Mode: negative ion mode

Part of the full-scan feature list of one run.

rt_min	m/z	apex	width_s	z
4.47	1079.013	8.0e1	5	-
4.47	479.527	6.2e1	5	-
4.47	719.072	6.2e1	6	-
4.47	154.052	6.0e1	4	-
4.47	332.019	4.9e1	6	-
4.47	1106.011	4.4e1	4	-
4.49	478.053	3.5e3	5	-
4.49	609.144	8.4e1	3	-
4.49	630.949	7.9e1	5	-
4.49	475.049	6.6e1	5	-
4.49	632.944	5.7e1	4	-
4.49	1017.054	5.2e1	7	-
4.51	578.990	9.7e1	7	-
4.51	543.058	8.5e1	8	-
4.52	682.898	4.4e1	6	-
4.54	164.895	4.5e1	19	-
4.54	156.893	4.4e1	112	-
4.59	699.254	1.1e2	5	-
4.59	907.318	9.9e1	5	-
4.61	593.142	7.1e1	7	-
4.63	566.193	5.4e2	3	-
4.64	661.088	4.4e1	7	-
4.64	161.891	3.4e1	12	-
4.66	521.198	1.2e3	5	-
4.66	329.135	5.7e2	3	-
4.66	667.086	9.6e1	4	-
4.66	250.943	2.6e1	24	-
4.68	616.112	3.9e1	7	-
4.68	164.892	3.7e1	39	-
4.68	695.214	3.4e1	4	-
4.68	876.295	3.1e1	4	-
4.69	555.217	9.4e1	7	1
4.71	519.182	3.9e2	3	-
4.76	717.269	4.3e2	10	1
4.76	579.134	1.7e2	3	-
4.76	533.163	1.4e2	3	-
4.76	341.100	4.1e1	6	-
4.76	687.255	2.6e1	4	-
4.76	543.994	2.6e1	3	-
4.83	593.145	1.3e3	4	-
